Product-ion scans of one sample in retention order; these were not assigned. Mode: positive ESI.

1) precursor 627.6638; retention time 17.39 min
625.4515[298]
610.9750[137]
590.7472[104]
586.3318[361]
585.4230[999]
571.4139[95]
542.4179[123]
541.4230[427]
539.3840[286]
517.3135[147]
415.2237[331]
376.2318[120]
376.0461[109]
375.1799[763]

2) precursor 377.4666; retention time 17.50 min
335.2516[107]
307.1864[212]
297.1912[118]
294.2242[116]
293.1786[999]
283.2240[172]
279.1796[81]
269.1973[85]
253.1582[251]
251.1677[389]
237.1387[82]
213.1203[109]
197.1476[75]
183.1022[90]

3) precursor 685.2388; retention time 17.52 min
683.5242[46]
683.2989[59]
682.5281[30]
431.0157[266]
430.0053[446]
429.0240[999]
361.0867[28]
359.8981[35]
358.9281[97]
357.0433[57]
356.0258[117]
355.0379[264]
324.9482[55]
268.9451[38]

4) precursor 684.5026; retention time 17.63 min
666.7327[24]
666.4974[33]
430.9790[176]
430.0130[327]
429.0375[999]
393.2951[26]
374.9622[37]
360.9819[24]
359.9008[26]
358.9758[56]
356.0164[57]
355.0461[215]
284.9504[31]
268.9570[42]

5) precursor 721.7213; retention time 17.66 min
719.4219[42]
705.2552[22]
703.6685[23]
702.4323[22]
701.8566[32]
700.9666[29]
579.4963[55]
578.5081[90]
463.2351[22]
399.2682[52]
398.2298[168]
397.2372[999]
347.2415[23]
335.1364[23]

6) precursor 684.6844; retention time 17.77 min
666.5529[85]
664.5894[54]
431.0041[199]
430.0287[352]
429.0067[999]
393.3015[26]
360.8382[46]
360.4271[24]
358.9493[54]
356.0224[48]
355.0126[217]
325.0085[31]
284.9901[39]
268.9997[30]

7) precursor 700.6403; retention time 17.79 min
683.5874[510]
682.7863[75]
682.5814[999]
681.5388[33]
665.5837[69]
664.5867[176]
646.5287[31]
634.6367[23]
430.2878[26]
429.2769[72]
282.2877[38]

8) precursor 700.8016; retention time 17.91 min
684.5968[67]
683.5917[418]
682.5991[999]
665.5878[56]
664.5934[147]
646.5528[22]
429.1993[43]
282.2848[24]

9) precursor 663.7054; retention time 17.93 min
647.3326[30]
645.2559[34]
609.3174[61]
608.8556[23]
608.2927[374]
607.2983[999]
553.2448[65]
552.2057[190]
551.9007[22]
551.2581[681]
495.2682[79]

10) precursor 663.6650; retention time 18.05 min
648.3946[37]
647.3191[62]
609.2760[30]
608.2749[346]
607.9365[28]
607.3064[999]
604.5119[22]
553.2758[37]
552.2850[186]
551.6603[23]
551.2381[490]
549.2233[21]
496.1658[50]
495.2200[117]

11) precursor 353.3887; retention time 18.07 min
334.0226[72]
332.3048[40]
322.9656[58]
320.9980[251]
310.8992[47]
292.9942[43]
287.0255[241]
285.9895[80]
285.0075[691]
216.9461[333]
215.9250[73]
214.9513[999]
166.0244[87]
165.0241[666]

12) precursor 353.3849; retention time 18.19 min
334.0391[78]
325.8710[46]
323.0268[68]
321.9412[62]
321.0072[290]
293.0224[50]
287.0307[129]
286.0742[119]
285.0010[902]
216.9604[205]
216.0096[87]
214.9836[999]
166.0416[53]
165.0537[597]

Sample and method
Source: Fungi
Instrument: amaZon X
Preparation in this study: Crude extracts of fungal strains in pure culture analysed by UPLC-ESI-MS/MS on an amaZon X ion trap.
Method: UPLC-ESI-MS/MS, amaZon X
Setting: root endosphere isolate
Material: crude extract of pure fungal culture
Project: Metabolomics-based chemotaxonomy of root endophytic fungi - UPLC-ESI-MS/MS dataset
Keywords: Endophytes, Fungi
